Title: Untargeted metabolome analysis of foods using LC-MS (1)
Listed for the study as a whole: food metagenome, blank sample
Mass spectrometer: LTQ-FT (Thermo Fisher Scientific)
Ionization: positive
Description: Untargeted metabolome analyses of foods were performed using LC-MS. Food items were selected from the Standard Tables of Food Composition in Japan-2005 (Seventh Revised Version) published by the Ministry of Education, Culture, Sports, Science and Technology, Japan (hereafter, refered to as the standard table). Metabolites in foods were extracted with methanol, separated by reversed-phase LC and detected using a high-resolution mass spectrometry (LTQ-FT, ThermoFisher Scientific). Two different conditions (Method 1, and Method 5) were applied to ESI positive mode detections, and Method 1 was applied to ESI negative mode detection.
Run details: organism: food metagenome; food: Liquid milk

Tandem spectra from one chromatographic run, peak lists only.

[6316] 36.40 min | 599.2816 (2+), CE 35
MEDIUM [5 to 30%]: 309.247 / 327.136 / 440.248 / 491.407 / 492.082 / 520.205 / 534.964 / 543.017 / 550.839 / 576.069 / 630.340 / 689.515 / 713.573 / 759.493 / 872.455 / 982.614 / 1000.522 / 1110.612 | LARGE [over 30%]: 500.387 / 534.008 / 569.347 / 590.568 / 591.375 / 629.275 / 712.921 / 758.399 / 871.501 / 999.468

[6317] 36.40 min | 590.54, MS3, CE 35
MEDIUM [5 to 30%]: 212.031 / 259.919 / 310.041 / 349.645 / 355.057 / 437.089 / 464.110 / 472.134 / 483.257 / 511.193 / 524.718 / 532.759 / 542.158 / 551.304 / 568.392 / 573.279 / 576.343 | LARGE [over 30%]: 482.510 / 491.507 / 533.768 / 546.951 / 552.640 / 555.843 / 567.432 / 569.238 / 572.656 / 581.297 / 582.306

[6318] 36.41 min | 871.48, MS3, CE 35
SMALL [up to 5%]: 379.245 / 463.312 / 482.274 / 626.977 / 688.397 / 726.901 / 742.129 / 768.044 | MEDIUM [5 to 30%]: 317.302 / 454.419 / 464.453 / 483.334 / 489.069 / 500.011 / 595.472 / 612.158 / 712.305 / 717.088 / 722.428 / 758.548 / 825.514 / 835.515 / 836.538 / 854.372 | LARGE [over 30%]: 611.399 / 629.478 / 740.367 / 853.593

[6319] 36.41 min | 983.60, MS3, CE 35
SMALL [up to 5%]: 528.458 / 854.328 / 867.586 / 868.544 / 938.607 / 939.547 / 965.586 / 966.635 | MEDIUM [5 to 30%]: 884.621 | LARGE [over 30%]: 955.620

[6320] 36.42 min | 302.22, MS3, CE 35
SMALL [up to 5%]: 173.075 / 273.925 | MEDIUM [5 to 30%]: 127.018 / 129.905 / 147.989 | LARGE [over 30%]: 154.950 / 205.078 / 284.145

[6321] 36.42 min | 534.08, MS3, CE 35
SMALL [up to 5%]: 244.096 / 480.291 / 517.186 | MEDIUM [5 to 30%]: 196.169 / 199.014 / 243.272 / 327.314 / 437.598 / 459.429 / 464.220 / 468.506 / 469.683 / 477.310 / 489.188 / 492.635 / 510.706 / 516.230 | LARGE [over 30%]: 519.970 / 525.142

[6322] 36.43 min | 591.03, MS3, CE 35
MEDIUM [5 to 30%]: 180.935 / 223.554 / 263.068 / 309.127 / 370.848 / 394.419 / 423.709 / 482.532 / 491.511 / 500.304 / 501.658 / 503.679 / 512.163 / 516.254 / 517.760 / 526.373 / 535.052 / 537.837 / 556.060 / 564.540 / 573.720 / 574.647 | LARGE [over 30%]: 460.227 / 524.591 / 533.951 / 572.880 / 576.527 / 581.478

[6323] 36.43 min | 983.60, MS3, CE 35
SMALL [up to 5%]: 528.323 / 657.502 / 866.658 / 867.489 / 868.676 / 939.566 / 965.537 / 966.482 | MEDIUM [5 to 30%]: 884.521 | LARGE [over 30%]: 955.574

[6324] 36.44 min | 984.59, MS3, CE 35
SMALL [up to 5%]: 418.377 / 639.419 / 867.484 / 868.543 / 869.576 / 884.587 / 939.314 / 967.656 | MEDIUM [5 to 30%]: 885.711 / 955.962 / 966.762 | LARGE [over 30%]: 956.654

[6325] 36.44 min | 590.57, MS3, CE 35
MEDIUM [5 to 30%]: 309.235 / 327.362 / 350.935 / 353.076 / 394.527 / 395.218 / 483.250 / 489.433 / 491.648 / 498.355 / 500.634 / 503.442 / 517.539 / 530.967 / 533.676 / 548.682 / 551.197 / 568.536 / 569.431 / 573.683 / 576.444 / 582.515 | LARGE [over 30%]: 482.578 / 525.368 / 534.447 / 547.264 / 555.940 / 581.561

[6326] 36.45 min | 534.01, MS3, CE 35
SMALL [up to 5%]: 156.184 / 179.109 / 196.198 / 198.714 / 258.854 / 298.167 / 373.247 / 438.518 / 451.310 / 470.053 / 481.371 / 485.637 / 491.905 / 498.555 / 510.705 / 517.385 / 521.075 / 523.230 | MEDIUM [5 to 30%]: 395.280 / 412.449 / 453.578 / 468.562 / 495.319 / 508.051 / 516.645 / 525.606 | LARGE [over 30%]: 520.060 / 524.728

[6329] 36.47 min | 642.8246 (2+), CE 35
SMALL [up to 5%]: 401.161 / 492.448 / 540.824 / 613.269 / 617.914 / 748.388 / 770.520 / 966.440 | MEDIUM [5 to 30%]: 302.154 / 884.501 / 984.578 | LARGE [over 30%]: 983.549

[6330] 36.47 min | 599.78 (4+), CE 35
MEDIUM [5 to 30%]: 309.245 / 327.147 / 440.283 / 491.484 / 520.097 / 582.088 / 591.683 / 689.352 / 759.455 / 982.479 / 1000.540 / 1952.659 / 1983.471 / 1998.461 / 1999.490 | LARGE [over 30%]: 500.383 / 533.957 / 543.050 / 569.302 / 590.550 / 629.429 / 713.003 / 758.362 / 871.394 / 872.428 / 999.501 / 1965.006 / 1989.943

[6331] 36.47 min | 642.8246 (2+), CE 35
SMALL [up to 5%]: 303.224 / 401.259 / 540.937 / 634.258 / 770.472 / 884.536 / 885.479 / 966.605 / 985.611 | MEDIUM [5 to 30%]: 302.166 | LARGE [over 30%]: 983.571 / 984.542

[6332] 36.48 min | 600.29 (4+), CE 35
MEDIUM [5 to 30%]: 440.236 / 580.116 / 584.311 / 872.435 / 982.608 / 1100.620 / 1921.440 / 1980.430 / 1987.632 / 1997.351 | LARGE [over 30%]: 491.539 / 500.380 / 534.098 / 542.776 / 569.188 / 576.063 / 590.365 / 591.032 / 592.086 / 629.454 / 689.300 / 713.033 / 713.656 / 758.423 / 871.452 / 999.562 / 1898.528 / 1994.134

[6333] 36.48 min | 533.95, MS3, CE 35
SMALL [up to 5%]: 162.602 / 241.009 / 309.091 / 351.165 / 369.457 / 439.442 / 460.482 / 468.354 / 480.337 / 481.947 / 483.253 / 500.462 / 502.290 / 520.782 | MEDIUM [5 to 30%]: 426.019 / 436.413 / 469.329 / 470.473 / 498.538 / 505.834 / 511.053 / 511.964 / 515.820 / 516.735 / 526.447 | LARGE [over 30%]: 519.907 / 524.795 / 525.518

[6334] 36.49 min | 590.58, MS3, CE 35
SMALL [up to 5%]: 482.256 / 568.476 | MEDIUM [5 to 30%]: 351.440 / 463.445 / 491.512 / 524.982 / 546.718 / 552.571 / 569.576 / 572.616 | LARGE [over 30%]: 511.352 / 533.326 / 533.942 / 551.497 / 559.452 / 576.569 / 582.120

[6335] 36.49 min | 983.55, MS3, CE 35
SMALL [up to 5%]: 657.492 / 770.804 / 867.378 / 868.784 / 939.664 / 941.628 / 949.476 / 965.503 | MEDIUM [5 to 30%]: 884.630 / 966.528 | LARGE [over 30%]: 955.578

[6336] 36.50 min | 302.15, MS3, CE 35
SMALL [up to 5%]: 172.971 / 256.220 | MEDIUM [5 to 30%]: 126.959 | LARGE [over 30%]: 147.934 / 154.941 / 205.034 / 284.136

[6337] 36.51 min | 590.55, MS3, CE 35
SMALL [up to 5%]: 240.291 / 270.261 / 483.519 / 517.054 / 576.697 | MEDIUM [5 to 30%]: 181.114 / 241.035 / 309.294 / 354.158 / 482.489 / 491.482 / 533.861 / 534.530 / 538.545 / 556.377 / 569.099 | LARGE [over 30%]: 524.845 / 547.388 / 581.616

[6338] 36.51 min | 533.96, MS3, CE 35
SMALL [up to 5%]: 225.169 / 309.235 / 372.872 / 390.563 / 508.195 | MEDIUM [5 to 30%]: 396.403 / 505.221 / 516.407 / 520.894 / 523.278 | LARGE [over 30%]: 511.281 / 519.983 / 524.961

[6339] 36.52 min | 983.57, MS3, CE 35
SMALL [up to 5%]: 528.443 / 546.985 / 657.576 / 809.495 / 840.890 / 866.437 / 868.569 / 931.565 / 938.120 / 938.940 / 939.835 / 965.842 / 966.495 | MEDIUM [5 to 30%]: 884.589 | LARGE [over 30%]: 955.672

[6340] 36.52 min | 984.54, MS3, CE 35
SMALL [up to 5%]: 455.149 / 658.767 / 674.945 / 810.182 / 832.367 / 867.882 / 884.579 / 908.914 / 923.092 / 939.719 / 940.690 / 957.351 / 966.616 | MEDIUM [5 to 30%]: 885.588 / 955.676 / 967.982 | LARGE [over 30%]: 956.608

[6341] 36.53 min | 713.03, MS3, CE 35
SMALL [up to 5%]: 238.057 / 327.270 / 474.144 / 576.385 / 603.431 / 669.675 / 689.118 / 695.418 / 701.451 | MEDIUM [5 to 30%]: 299.178 / 502.464 / 536.792 / 585.749 / 613.468 / 616.638 / 630.807 / 699.258 | LARGE [over 30%]: 614.135 / 640.243 / 645.570 / 651.466 / 652.126

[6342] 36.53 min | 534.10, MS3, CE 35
SMALL [up to 5%]: 196.193 / 335.935 / 341.338 / 353.713 / 373.334 / 471.501 / 482.945 / 499.867 / 511.680 | MEDIUM [5 to 30%]: 241.222 / 326.711 / 327.385 / 331.198 / 405.195 / 454.893 / 460.646 / 470.019 / 492.055 / 505.877 / 508.517 / 516.138 / 516.926 | LARGE [over 30%]: 520.200 / 524.986

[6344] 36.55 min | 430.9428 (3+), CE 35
SMALL [up to 5%]: 211.162 / 269.276 / 381.342 / 387.331 / 484.611 / 515.141 / 524.163 / 531.985 / 571.420 / 572.058 / 581.212 / 590.606 | MEDIUM [5 to 30%]: 511.976 / 541.114 / 580.586 | LARGE [over 30%]: 393.523 / 589.658

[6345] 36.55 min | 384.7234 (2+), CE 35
SMALL [up to 5%]: 116.037 / 244.063 / 313.166 / 525.487 / 526.393 / 654.428 | MEDIUM [5 to 30%]: 226.129 / 327.193 / 376.268 / 543.354 | LARGE [over 30%]: 653.452

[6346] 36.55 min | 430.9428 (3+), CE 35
SMALL [up to 5%]: 211.075 / 269.230 / 361.381 / 381.488 / 387.628 / 484.673 / 515.030 / 524.692 / 532.321 / 542.113 / 572.451 / 581.640 | MEDIUM [5 to 30%]: 512.079 / 541.116 / 571.461 / 580.600 / 590.583 | LARGE [over 30%]: 393.568 / 589.714

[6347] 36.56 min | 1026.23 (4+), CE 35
SMALL [up to 5%]: 979.682 / 1001.644 / 1203.179 / 1234.278 / 1266.980 / 1267.692 / 1305.942 / 1907.347 / 1923.651 / 1942.653 / 1951.293 / 1951.983 / 1962.734 / 1964.094 / 1971.848 / 1987.326 / 1990.870 / 1993.332 / 1997.565 / 1999.964 | MEDIUM [5 to 30%]: 954.992 / 1240.280 / 1933.478 / 1972.926 / 1976.752 / 1977.678 / 1979.764 | LARGE [over 30%]: 1273.014

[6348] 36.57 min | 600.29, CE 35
MEDIUM [5 to 30%]: 298.915 / 309.135 / 327.212 / 328.079 / 372.248 / 440.208 / 483.125 / 500.558 / 501.339 / 520.052 / 525.326 / 535.069 / 542.822 / 544.308 / 551.058 / 565.192 / 569.306 / 570.336 / 571.897 / 577.100 / 580.124 / 580.748 / 581.838 / 584.644 | LARGE [over 30%]: 534.185 / 575.833 / 590.589 / 591.669
